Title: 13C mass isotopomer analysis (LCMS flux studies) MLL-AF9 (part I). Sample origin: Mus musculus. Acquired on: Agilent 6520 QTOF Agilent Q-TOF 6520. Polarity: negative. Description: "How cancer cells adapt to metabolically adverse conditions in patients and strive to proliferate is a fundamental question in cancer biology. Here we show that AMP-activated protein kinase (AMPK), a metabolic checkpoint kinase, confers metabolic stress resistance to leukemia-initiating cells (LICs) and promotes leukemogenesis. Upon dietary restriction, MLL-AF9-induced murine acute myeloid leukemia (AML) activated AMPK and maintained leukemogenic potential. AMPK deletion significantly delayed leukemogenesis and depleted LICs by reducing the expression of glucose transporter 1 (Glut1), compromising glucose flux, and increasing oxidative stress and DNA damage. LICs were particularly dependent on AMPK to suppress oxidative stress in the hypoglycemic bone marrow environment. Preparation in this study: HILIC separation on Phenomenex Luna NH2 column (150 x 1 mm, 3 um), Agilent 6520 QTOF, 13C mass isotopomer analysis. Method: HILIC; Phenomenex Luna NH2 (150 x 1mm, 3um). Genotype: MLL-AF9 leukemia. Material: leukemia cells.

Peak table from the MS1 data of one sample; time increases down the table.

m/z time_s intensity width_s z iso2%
119.046 495 2.4e3 8 - -
765.556 495 2.0e3 38 - -
309.081 495 2.0e3 29 1 -
756.537 495 1.5e3 12 1 -
986.579 496 6.0e3 27 - -
733.487 496 5.3e3 39 - -
217.074 496 2.0e3 12 - -
982.570 497 4.3e3 26 - -
933.553 497 3.7e3 30 1 -
636.528 497 2.8e3 27 1 23
962.577 497 2.1e3 25 1 -
853.600 497 1.7e3 127 - -
274.049 497 1.5e3 34 - -
822.578 497 1.4e3 9 - -
271.099 498 1.8e3 56 - -
820.636 498 1.6e3 7 - -
958.569 498 1.4e3 24 - -
797.418 498 1.4e3 24 - -
582.149 498 1.2e3 27 - -
217.117 499 3.8e3 42 - -
873.571 499 3.7e3 34 1 -
301.038 499 3.6e3 15 - -
987.583 499 2.3e3 29 1 -
599.241 499 2.0e3 63 - -
626.535 500 4.9e3 26 1 -
300.995 500 3.8e3 18 - -
218.077 500 3.7e3 21 - -
74.025 500 3.4e3 28 - -
635.526 500 2.6e3 29 - -
465.157 500 2.5e3 13 - -
298.989 501 4.8e3 15 - -
961.574 501 3.9e3 30 - -
218.074 501 3.7e3 11 - -
148.990 501 2.4e3 23 - -
215.070 501 2.4e3 18 - -
935.558 501 2.3e3 31 1 35
633.524 502 1.4e3 15 - -
945.513 502 1.3e3 45 - -
89.024 503 1.3e3 26 - -
278.114 504 2.3e3 27 - -
495.189 504 1.9e3 29 - -
844.591 504 1.5e3 12 - -
854.585 504 1.2e3 25 - -
628.543 505 3.2e3 26 1 24
852.606 505 2.6e3 87 - -
943.510 505 2.1e3 67 1 -
327.031 506 2.5e3 79 - -
442.221 507 1.8e3 16 - -
187.112 508 3.2e3 20 - -
444.241 510 1.8e3 37 - -
581.147 510 1.6e3 10 - -
115.021 511 3.3e3 25 - -
817.571 511 1.4e3 18 - -
117.026 512 1.4e3 13 - -
443.233 514 1.8e3 18 - -
652.460 515 1.4e3 48 - -
651.465 515 1.3e3 30 - -
912.579 517 1.6e3 36 - -
760.505 518 3.8e3 60 - -
465.153 518 2.2e3 11 - -
285.101 518 2.0e3 17 - -
181.045 518 1.6e3 12 - -
782.524 519 2.6e3 4 - -
244.130 520 1.8e3 43 - -
600.499 521 4.5e3 103 1 -
890.622 521 3.0e3 147 1 -
650.460 522 2.8e3 44 1 -
805.987 523 4.9e3 4 - -
605.293 523 2.5e3 32 - -
956.975 524 1.4e3 119 - -
272.124 526 1.3e3 8 - -
816.553 526 1.3e3 14 - -
218.992 527 2.2e3 31 - -
329.090 528 1.9e3 24 - -
371.073 528 1.7e3 23 - -
820.593 528 1.5e3 8 - -
285.098 529 1.9e3 42 - -
854.584 530 1.3e3 28 1 -
437.266 531 3.2e3 16 1 -
326.034 531 1.8e3 51 - -
846.624 531 1.5e3 8 - -
762.529 531 1.5e3 23 - -
313.113 532 3.4e3 23 - -
848.635 532 2.0e3 20 - -
822.567 532 1.5e3 8 - -
683.588 532 1.5e3 77 - -
582.258 532 1.4e3 16 - -
546.278 532 1.3e3 13 - -
171.138 533 1.7e3 33 - -
510.318 534 5.0e3 16 1 -
365.054 534 2.5e3 31 - -
289.060 534 1.6e3 33 - -
217.005 534 1.3e3 32 - -
283.261 535 2.2e3 11 - -
786.525 536 1.3e3 25 - -
522.282 537 4.0e3 17 1 -
235.180 537 1.4e3 92 - -
227.064 537 1.3e3 24 - -
677.533 537 1.2e3 11 - -
544.267 538 2.0e3 11 - -
366.139 538 1.5e3 27 - -
401.049 538 1.4e3 85 - -
629.278 539 2.3e3 39 - -
740.529 539 2.2e3 39 - -
401.109 539 1.7e3 19 - -
808.556 539 1.2e3 9 - -
393.276 540 1.8e3 83 - -
217.002 540 1.4e3 7 - -
254.960 540 1.3e3 28 - -
538.313 541 2.0e3 16 - -
274.051 541 1.5e3 43 - -
508.301 541 1.3e3 9 - -
679.466 541 1.2e3 9 - -
271.096 542 1.7e3 7 - -
677.543 542 1.4e3 17 - -
289.056 542 1.3e3 7 - -
285.096 543 2.4e3 4 - -
160.061 543 1.3e3 32 - -
172.095 544 1.6e3 35 - -
400.123 545 1.5e3 23 - -
261.054 545 1.3e3 16 - -
218.989 546 1.6e3 9 - -
465.145 547 2.7e3 47 - -
821.557 547 1.7e3 28 - -
728.551 548 3.5e3 169 - -
679.459 548 1.5e3 11 1 -
513.269 548 1.3e3 34 - -
520.265 549 4.5e3 14 1 -
203.102 549 3.1e3 33 - -
401.113 549 1.6e3 8 - -
822.582 549 1.5e3 18 - -
599.231 549 1.4e3 57 1 -
157.025 549 1.3e3 29 - -
848.639 550 2.5e3 29 - -
675.475 550 2.1e3 16 - -
244.133 550 1.3e3 13 - -
711.319 551 3.4e3 46 1 18
212.022 551 2.7e3 31 - -
677.461 551 2.3e3 32 - -
750.543 551 2.0e3 72 - -
343.160 551 2.0e3 37 - -
331.106 551 1.3e3 10 - -
782.555 552 2.5e3 113 - -
214.029 552 1.7e3 34 - -
391.287 552 1.3e3 35 - -
364.148 553 2.3e3 23 - -
345.088 553 2.2e3 60 - -
321.082 553 2.2e3 39 - -
258.920 553 1.8e3 17 - -
830.587 554 2.4e3 59 - -
655.340 554 1.4e3 52 - -
718.493 554 1.3e3 51 - -
849.626 555 1.9e3 35 - -
675.484 555 1.9e3 22 - -
674.487 555 1.6e3 35 - -
751.538 555 1.4e3 48 - -
871.680 555 1.4e3 5 - -
702.531 555 1.3e3 15 - -
805.985 556 6.1e3 6 - -
482.287 556 2.0e3 14 - -
677.472 556 2.0e3 5 - -
443.233 556 1.8e3 11 - -
620.451 556 1.5e3 19 - -
88.040 556 1.2e3 26 - -
251.103 557 2.1e3 33 - -
164.040 557 1.4e3 6 - -
497.269 558 1.8e3 17 - -
285.099 558 1.8e3 18 - -
152.995 559 1.3e3 26 - -
220.107 559 1.3e3 31 - -
696.176 559 1.3e3 133 - -
244.134 560 1.3e3 6 - -
465.149 561 2.8e3 14 - -
729.558 561 1.9e3 125 - -
820.621 561 1.7e3 17 - -
660.542 561 1.5e3 45 - -
689.498 561 1.4e3 69 - -
840.409 562 2.5e3 33 - -
400.053 562 1.7e3 40 - -
808.570 562 1.5e3 97 - -
414.197 562 1.4e3 45 - -
171.137 564 1.7e3 53 - -
323.077 564 1.5e3 42 - -
637.207 565 4.6e3 381 - -
517.149 565 1.3e3 95 - -
146.075 566 4.2e3 5 - -
254.079 566 3.2e3 42 - -
522.109 566 2.7e3 165 - -
874.373 566 2.0e3 47 - -
545.202 566 1.9e3 38 1 -
773.526 566 1.8e3 65 1 -
745.530 566 1.7e3 103 - -
248.043 566 1.5e3 42 - -
515.278 566 1.3e3 209 - -
230.113 567 2.4e3 43 - -
180.057 567 1.7e3 33 - -
323.079 567 1.3e3 11 - -
311.164 567 1.2e3 10 - -
219.105 568 6.1e3 40 - -
509.225 568 3.3e3 41 - -
